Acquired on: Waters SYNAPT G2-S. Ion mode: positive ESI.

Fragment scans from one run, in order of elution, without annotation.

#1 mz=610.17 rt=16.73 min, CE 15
m/z: 73.05 147.06 147.60 221.08 221.08 222.08 223.08 228.06 237.53 266.99 267.99 268.97 268.99 281.05 282.05 294.39 306.50 326.95 326.96 341.01 355.06 355.07 356.06 357.05 357.07 358.06 382.88 384.95 400.98 401.97 401.98 415.03 417.03 489.05 509.60 610.18
Relative: 14 25 12 68 14 25 9 9 18 94 43 12 14 74 16 10 9 10 19 11 100 62 85 12 16 13 13 9 54 9 10 10 10 12 9 41

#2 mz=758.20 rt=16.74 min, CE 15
m/z: 147.07 149.04 207.02 207.03 221.08 223.06 266.99 268.00 281.04 282.05 283.04 283.05 324.98 326.95 326.96 327.03 328.95 341.01 342.01 342.02 343.01 344.01 355.06 371.67 415.02 416.02 429.08 429.64 430.08 446.75 477.01 503.10 504.09 505.09 666.08 758.21
Relative: 6 8 10 16 26 6 14 5 100 28 8 11 6 10 9 4 6 48 18 6 11 5 11 4 24 8 11 4 9 7 5 24 5 9 5 37

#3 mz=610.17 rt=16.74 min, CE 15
m/z: 73.05 147.06 147.42 149.04 177.06 196.51 221.08 222.08 223.08 232.35 247.93 251.97 266.99 267.00 267.01 267.99 268.99 281.05 282.05 283.04 285.00 299.05 316.00 326.96 355.06 356.06 357.05 357.06 371.09 384.94 400.98 402.98 415.03 425.53 516.39 610.17
Relative: 9 12 6 8 8 7 50 9 7 5 6 9 21 10 8 25 8 32 21 13 5 6 6 20 100 16 17 7 5 12 14 6 6 7 6 19

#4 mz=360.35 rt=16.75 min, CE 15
m/z: 55.41 64.03 69.37 74.68 85.65 91.05 112.95 142.06 164.66 165.65 166.79 180.31 184.14 186.31 216.29 219.86 222.54 229.80 231.29 249.21 249.72 268.29 268.34 280.07 320.54 329.43 329.76 338.01 342.34 345.51 348.30 350.52 352.50 352.69 357.30 360.35
Relative: 9 18 8 17 9 14 8 15 10 11 12 11 11 8 8 12 11 30 9 8 8 22 13 16 21 9 10 14 15 10 11 10 9 11 9 100

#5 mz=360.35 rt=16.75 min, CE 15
m/z: 50.60 76.15 91.05 92.06 101.85 110.66 121.03 124.08 129.37 132.00 167.96 204.16 206.99 208.14 212.08 231.32 237.64 237.66 237.72 268.29 276.99 282.36 301.36 307.51 312.95 315.42 343.54 350.10 360.35
Relative: 7 4 17 9 4 4 3 6 5 5 5 6 5 12 4 3 7 5 4 34 7 5 6 4 6 5 5 6 100

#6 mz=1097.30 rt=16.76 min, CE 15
m/z: 64.70 78.41 78.91 100.39 103.10 129.93 217.09 231.13 258.22 323.06 329.05 378.51 389.06 423.81 480.55 493.87 505.33 763.26 830.05 859.94 900.17 905.50 914.41 951.70 982.25 983.25 1021.28 1054.28 1055.25 1055.27 1056.26 1056.29 1057.27 1058.26 1097.29 1097.31
Relative: 34 31 25 30 27 27 37 49 61 33 24 30 34 26 24 25 43 35 44 24 27 27 29 25 55 25 41 100 61 55 59 87 76 73 54 46

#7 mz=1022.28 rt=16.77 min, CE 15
m/z: 110.18 171.22 266.99 288.44 332.32 346.31 366.88 383.79 426.10 455.26 465.99 467.27 491.10 498.83 499.22 518.19 526.05 563.30 564.35 567.65 576.38 586.94 645.39 673.52 689.17 694.97 698.48 708.33 745.90 749.59 801.41 805.66 853.59 968.49 1022.28 1022.29
Relative: 40 45 44 44 99 49 35 54 80 65 28 67 34 38 41 29 38 72 46 100 70 41 55 32 35 72 48 67 62 33 67 34 37 52 85 50

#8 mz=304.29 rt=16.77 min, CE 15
m/z: 65.04 69.21 91.05 109.63 127.91 155.31 177.01 184.41 212.23 213.24 250.96 266.99 269.97 269.98 285.37 300.50 304.29
Relative: 25 10 17 13 54 16 33 12 98 13 8 11 10 10 64 12 100

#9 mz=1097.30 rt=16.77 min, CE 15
m/z: 59.22 172.49 209.65 213.87 236.05 294.12 311.29 425.92 466.57 516.40 567.14 583.37 587.72 639.17 648.63 665.72 715.42 751.56 778.58 853.31 867.23 891.02 894.07 976.71 991.01 1049.78 1060.77 1074.16 1080.96 1084.90 1097.29
Relative: 25 17 34 15 18 36 23 48 15 46 17 15 18 14 15 99 36 43 47 21 17 19 18 18 30 23 27 25 16 30 100

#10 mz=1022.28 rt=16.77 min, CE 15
m/z: 102.09 108.49 233.27 256.17 281.05 295.09 318.29 332.32 341.10 361.87 373.07 421.74 421.93 461.68 467.38 483.98 493.05 508.24 540.06 589.34 591.05 679.29 702.62 704.57 744.81 796.61 912.61 925.30 952.05 962.39 971.65 994.87 1009.27 1022.28
Relative: 24 60 68 24 56 29 29 43 34 46 24 31 40 22 28 49 26 22 34 41 85 26 26 49 56 22 100 34 100 26 71 50 41 56

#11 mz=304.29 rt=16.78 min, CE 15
m/z: 58.41 62.02 78.98 91.05 91.06 162.10 162.11 176.20 202.96 209.52 212.24 213.24 223.86 237.02 243.24 296.21 304.29
Relative: 9 26 10 53 23 12 15 10 11 14 99 40 12 12 32 10 100

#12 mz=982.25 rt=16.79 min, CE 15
m/z: 73.05 147.06 207.03 207.03 208.02 221.08 222.08 223.08 264.05 266.99 281.05 282.05 283.04 283.05 326.96 341.01 342.01 343.01 355.06 355.07 356.06 357.06 415.03 416.03 429.08 430.08 431.07 431.08 503.10 504.10 505.09 531.02 634.97 678.82 982.25 982.27
Relative: 13 33 20 8 7 72 23 10 7 7 100 45 20 9 8 40 31 23 21 45 43 22 16 13 51 26 16 15 31 14 21 7 8 7 86 27

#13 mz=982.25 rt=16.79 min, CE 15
m/z: 73.05 147.06 207.03 208.03 221.08 222.08 266.99 267.99 281.04 282.05 283.04 314.35 341.01 342.01 342.02 343.01 355.06 356.06 356.06 357.06 359.06 369.12 400.97 415.03 416.03 429.08 430.08 431.08 432.07 503.09 504.10 505.09 507.41 564.85 982.24 982.26
Relative: 10 14 23 16 48 27 11 10 100 38 30 8 69 30 11 28 63 8 32 20 9 10 7 9 16 38 27 26 6 9 14 14 6 7 13 34

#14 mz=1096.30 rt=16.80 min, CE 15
m/z: 62.07 63.57 81.87 105.88 133.73 133.93 190.96 310.12 334.07 404.43 420.60 667.83 717.26 723.72 773.30 860.68 919.97 928.67 974.58 980.26 981.27 982.25 983.24 986.29 1015.03 1054.27 1054.30 1055.26 1055.28 1056.27 1057.27 1058.27 1059.27 1061.53 1062.86 1096.30
Relative: 25 30 28 24 41 35 31 37 39 34 29 32 26 73 24 25 33 27 25 47 37 45 26 30 27 78 29 80 82 88 64 26 25 50 24 100

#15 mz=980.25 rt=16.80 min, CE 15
m/z: 73.05 147.06 147.07 207.03 221.08 222.08 224.91 266.99 281.04 282.05 283.04 283.05 291.92 296.10 324.98 326.96 341.01 342.01 343.01 355.06 356.06 357.06 357.07 415.02 415.03 429.08 430.08 431.08 503.10 504.10 505.10 506.10 526.48 545.39 725.56 980.26
Relative: 6 13 5 29 63 13 5 16 100 36 10 7 7 5 7 15 58 23 12 72 23 8 5 5 26 55 24 10 35 15 5 7 5 5 5 47

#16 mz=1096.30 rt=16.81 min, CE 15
m/z: 198.41 311.29 324.82 367.10 526.36 532.90 538.11 641.17 682.78 692.47 695.53 696.83 712.24 739.03 770.23 803.54 826.01 847.07 851.72 857.68 878.31 894.40 896.76 939.37 995.75 996.86 1003.67 1009.33 1018.09 1027.09 1038.25 1056.50 1075.40 1092.20 1096.28 1096.31
Relative: 45 32 64 22 24 27 22 27 24 49 35 37 41 28 26 64 47 26 23 82 20 41 38 79 26 22 55 46 41 50 40 20 36 24 100 91

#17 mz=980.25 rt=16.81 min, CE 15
m/z: 73.05 77.47 147.06 148.06 149.04 207.03 221.08 222.08 222.08 223.08 267.00 268.00 281.05 282.04 283.04 297.66 326.96 341.01 342.01 343.00 343.01 355.06 356.06 357.06 400.98 415.03 416.03 429.08 430.08 430.09 431.08 503.10 504.10 505.09 761.34 980.26
Relative: 9 5 14 5 4 15 40 9 4 4 12 4 100 16 9 4 8 45 14 7 8 42 17 8 6 13 7 38 21 7 6 21 5 5 5 38

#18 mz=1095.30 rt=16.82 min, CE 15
m/z: 85.06 121.26 153.40 161.50 169.84 176.15 345.04 362.74 398.81 402.42 471.48 510.83 537.97 579.03 699.86 703.27 723.68 725.29 736.29 754.42 779.47 784.83 811.22 844.08 867.84 879.02 882.02 982.24 1054.29 1055.27 1055.29 1056.28 1057.26 1057.29 1095.31 1095.32
Relative: 26 31 35 26 34 26 43 24 30 22 42 31 23 26 23 24 28 29 23 39 31 23 30 31 27 29 23 47 75 100 63 67 51 41 64 26

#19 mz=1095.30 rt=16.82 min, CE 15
m/z: 204.13 226.77 346.92 356.06 372.61 438.04 438.09 461.81 466.50 473.11 490.65 526.12 579.24 580.80 584.12 586.71 596.68 608.31 613.62 622.82 625.90 665.37 689.03 699.52 750.64 756.77 762.22 791.26 800.20 817.31 873.58 904.86 1036.49 1054.40 1095.28 1095.30
Relative: 32 32 50 48 31 59 32 32 30 45 50 71 37 93 40 39 41 50 43 30 31 39 32 51 42 30 42 48 46 87 30 38 36 89 52 100

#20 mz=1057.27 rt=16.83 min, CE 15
m/z: 73.05 147.06 207.03 221.08 222.08 223.08 235.93 266.99 268.99 281.05 282.05 283.04 328.96 341.01 342.01 343.00 343.01 344.01 355.06 356.06 357.06 358.06 401.98 416.02 417.02 429.08 430.07 430.09 431.08 503.10 504.10 505.10 506.09 1054.27 1055.28 1057.27
Relative: 13 18 32 69 28 22 9 24 7 91 49 48 10 50 20 22 16 8 94 63 68 23 8 8 15 13 19 13 22 16 9 12 8 17 38 100

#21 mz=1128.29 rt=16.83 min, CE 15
m/z: 147.06 207.03 208.03 221.08 222.08 223.08 266.99 281.05 282.04 283.04 295.10 326.96 341.01 342.01 342.02 343.01 355.06 355.08 356.06 357.06 369.12 400.98 401.98 415.03 415.04 429.08 430.08 431.07 431.09 489.04 503.10 577.11 1111.28 1112.27 1114.26 1128.29
Relative: 14 29 3 66 7 5 13 75 17 6 7 5 46 13 8 4 100 3 32 18 9 6 4 9 3 80 29 12 5 4 22 3 4 4 3 45

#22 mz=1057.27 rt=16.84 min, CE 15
m/z: 73.05 147.06 148.06 207.03 207.03 208.03 221.08 222.08 222.08 223.08 266.99 267.99 268.99 281.04 282.05 283.04 283.05 341.01 342.01 343.01 355.06 356.06 356.07 357.06 358.06 415.02 416.03 417.02 429.08 430.08 431.08 504.10 505.09 505.10 1039.25 1057.27
Relative: 8 25 8 31 12 11 40 9 14 15 8 8 12 86 48 34 24 34 22 21 90 17 39 55 18 7 7 6 29 26 29 9 6 8 7 100

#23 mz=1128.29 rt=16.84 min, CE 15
m/z: 73.05 147.06 149.04 207.03 221.08 222.08 223.08 265.02 266.99 267.99 281.05 282.05 283.04 283.05 295.10 326.96 341.01 342.01 343.01 355.06 356.06 357.06 369.11 400.98 415.03 416.03 429.08 430.08 431.07 431.08 503.09 504.10 578.12 1056.27 1113.26 1128.29
Relative: 11 10 4 35 63 15 7 4 12 4 78 20 6 4 8 8 66 23 11 100 42 10 6 7 20 4 97 29 5 5 11 7 4 4 4 53

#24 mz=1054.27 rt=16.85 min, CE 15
m/z: 73.05 147.06 149.04 207.03 208.03 221.08 222.08 225.03 266.99 268.00 281.05 282.04 283.04 295.10 326.96 341.01 342.01 343.01 355.06 356.06 356.07 357.06 369.11 400.98 401.98 415.03 416.02 416.03 417.02 429.08 430.08 431.07 503.10 504.10 505.09 1054.27
Relative: 7 18 3 22 3 56 8 3 17 3 85 17 6 10 7 47 12 5 100 18 8 11 5 4 3 14 3 4 4 34 12 6 20 6 5 52

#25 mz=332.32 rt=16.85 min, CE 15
m/z: 58.06 78.98 91.05 92.06 103.02 104.47 104.95 117.00 122.95 138.95 156.96 159.04 161.92 164.96 164.97 176.96 177.00 182.99 189.00 196.22 196.79 198.99 200.41 201.00 220.01 240.26 241.27 241.82 256.69 260.04 261.06 281.54 294.66 306.25 332.24 332.32
Relative: 5 2 21 4 2 2 1 2 8 7 6 7 2 5 3 2 2 2 7 2 1 2 2 1 3 69 13 2 3 2 2 3 2 2 3 100

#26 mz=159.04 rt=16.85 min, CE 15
m/z: 60.37 62.99 81.91 93.00 101.00 113.01 117.00 117.03
Relative: 73 60 53 80 47 77 80 100

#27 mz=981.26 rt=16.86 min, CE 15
m/z: 73.05 147.06 148.06 207.03 221.08 222.08 266.99 281.04 282.04 282.05 283.05 295.09 327.96 341.01 342.01 343.00 355.06 356.05 356.06 357.06 400.97 407.41 415.03 416.03 429.07 429.08 430.08 431.07 432.08 503.10 504.10 505.09 544.97 849.24 981.23 981.26
Relative: 7 18 6 21 39 10 18 100 5 19 9 6 4 41 14 6 56 7 16 5 11 4 14 7 14 20 21 18 4 17 20 9 4 4 4 20

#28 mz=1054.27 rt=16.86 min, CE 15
m/z: 73.05 147.06 148.06 207.03 208.03 221.08 222.08 223.08 266.99 267.00 281.05 282.05 283.04 284.04 295.09 326.96 326.96 341.01 342.01 343.01 354.67 355.06 356.06 357.06 400.98 415.03 416.03 429.08 430.08 431.07 431.08 503.10 504.09 505.09 1054.27 1054.28
Relative: 6 15 3 21 3 52 12 4 16 4 73 13 7 3 3 3 3 35 12 8 3 100 29 13 7 12 5 29 10 4 7 16 6 3 24 16

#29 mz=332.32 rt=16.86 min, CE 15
m/z: 67.05 70.06 72.08 89.07 91.05 98.01 104.94 136.11 136.97 138.95 138.95 140.97 148.97 156.95 156.96 159.04 162.98 164.96 166.94 177.06 180.70 180.99 190.18 194.97 201.00 201.00 219.01 240.26 240.62 240.76 241.27 242.28 261.06 261.06 262.05 332.32
Relative: 2 2 2 3 24 2 2 2 6 9 2 4 2 2 4 4 6 6 3 5 2 2 3 5 3 2 9 71 2 3 24 3 2 3 2 100

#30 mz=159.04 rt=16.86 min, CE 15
m/z: 80.68 101.00 113.00 119.00
Relative: 50 97 100 72

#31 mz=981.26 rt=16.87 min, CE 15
m/z: 73.05 147.06 207.03 221.08 222.08 236.15 266.99 281.04 282.05 282.06 283.04 283.05 295.10 295.26 325.98 341.01 342.01 343.01 355.06 355.06 356.06 357.06 395.56 415.03 429.08 430.08 431.08 474.99 503.08 503.10 504.10 504.84 505.09 856.20 965.23 981.26
Relative: 9 18 24 78 20 5 8 91 35 5 8 7 9 8 7 100 15 17 26 58 28 12 6 7 43 21 21 5 6 15 10 6 15 7 5 43

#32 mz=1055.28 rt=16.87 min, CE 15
m/z: 73.05 147.06 207.03 221.08 222.08 223.07 223.08 266.99 281.05 282.05 283.04 284.05 295.10 296.10 324.98 326.96 341.01 342.01 342.01 343.01 355.06 356.06 357.06 358.06 400.98 415.03 416.03 429.08 430.08 431.07 431.08 503.10 504.10 505.10 1055.25 1055.28
Relative: 5 16 21 57 11 4 4 10 86 19 14 3 9 6 3 8 35 5 7 5 100 43 18 4 9 12 5 34 10 7 5 17 6 6 4 47

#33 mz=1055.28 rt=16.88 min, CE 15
m/z: 73.05 147.06 207.03 208.03 209.03 221.08 222.08 223.08 266.99 281.05 282.05 283.04 295.10 296.10 299.06 326.96 341.01 342.01 343.01 355.06 356.06 357.06 400.97 400.98 401.97 415.03 416.03 417.03 429.08 430.08 431.08 503.10 504.10 505.09 577.11 1055.28
Relative: 6 14 20 6 2 48 9 7 17 72 21 8 4 2 2 3 26 11 9 100 29 17 3 3 2 13 4 5 27 14 6 16 4 5 3 43

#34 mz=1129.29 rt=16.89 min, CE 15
m/z: 73.05 147.06 207.03 208.03 221.08 222.08 223.08 266.99 281.04 282.04 283.04 295.10 341.01 342.01 343.01 355.06 356.06 357.06 415.03 417.02 429.08 430.08 431.08 503.10 504.09 504.11 505.10 518.18 833.74 1054.26 1055.27 1056.26 1056.28 1057.28 1114.26 1129.29
Relative: 9 28 26 5 48 11 7 7 82 17 9 5 49 17 8 100 27 17 12 7 56 19 16 14 4 4 5 4 5 5 12 4 4 8 5 82

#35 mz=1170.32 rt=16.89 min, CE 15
m/z: 165.44 335.74 339.79 375.64 412.34 519.20 521.85 524.34 550.96 586.08 589.17 623.30 630.97 632.98 634.58 689.62 731.45 739.72 771.65 799.61 840.59 863.82 888.09 910.10 926.95 993.55 999.88 1025.72 1030.12 1043.32 1128.30 1129.17 1129.29 1130.28 1131.29 1170.31
Relative: 100 48 59 32 28 36 26 26 32 30 40 29 36 33 27 28 63 29 29 34 40 27 32 30 38 27 37 78 29 37 38 27 60 28 61 99

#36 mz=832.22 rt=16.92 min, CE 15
m/z: 73.05 74.29 147.07 221.08 221.08 222.08 223.08 225.04 266.97 267.00 281.04 282.04 282.05 299.06 326.96 339.44 341.01 343.01 355.06 356.06 356.07 357.06 358.06 358.07 415.03 416.02 429.08 430.08 431.07 490.05 503.09 503.10 505.09 563.50 629.72 832.23
Relative: 9 7 19 11 26 6 6 10 5 9 53 7 5 8 7 6 23 7 100 26 5 6 6 5 15 8 10 5 10 5 5 8 5 5 5 16

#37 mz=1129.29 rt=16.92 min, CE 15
m/z: 73.05 147.06 149.04 207.03 208.03 221.08 222.08 222.08 223.08 265.01 266.99 281.04 282.04 282.05 283.04 285.05 295.09 326.95 341.01 342.01 343.01 355.06 356.06 357.06 359.02 400.98 415.03 416.02 429.08 430.08 431.07 489.04 503.09 504.10 505.10 1129.29
Relative: 10 13 4 30 3 64 3 6 4 3 13 58 6 13 11 3 3 4 36 15 10 100 32 28 3 4 8 6 55 29 16 3 10 5 3 51

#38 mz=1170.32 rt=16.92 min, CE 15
m/z: 71.90 191.07 373.03 698.42 758.29 834.73 847.71 944.49 1012.00 1059.75 1085.67 1129.28 1129.31 1130.27 1130.29 1132.28 1132.30 1136.71 1170.33 1170.36
Relative: 47 15 15 38 48 27 14 29 24 21 23 19 29 38 44 23 19 41 100 24

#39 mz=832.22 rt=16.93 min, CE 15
m/z: 73.05 147.06 147.07 148.06 187.39 207.03 208.03 221.08 222.07 222.08 244.12 254.12 266.99 268.87 281.05 282.05 283.04 283.04 326.96 327.96 341.01 342.00 350.99 355.06 355.75 356.06 357.05 357.06 369.11 400.99 415.03 430.08 474.99 503.10 832.22 832.23
Relative: 29 9 11 12 5 7 6 69 6 20 14 6 12 17 100 14 5 8 7 5 16 6 5 90 7 35 5 14 11 6 7 8 6 9 30 35

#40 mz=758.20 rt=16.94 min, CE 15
m/z: 64.04 73.05 78.82 147.06 149.06 207.03 221.08 221.08 223.08 244.96 266.99 281.05 282.05 283.04 283.05 307.39 326.96 341.01 341.01 342.01 355.06 359.01 370.63 397.24 415.02 415.03 443.58 465.94 473.70 503.09 504.09 579.05 624.86 635.30 656.94 758.21
Relative: 7 8 7 19 7 28 24 7 6 6 22 100 16 6 7 9 8 20 16 9 15 6 7 9 6 16 6 6 8 13 8 6 6 12 8 35
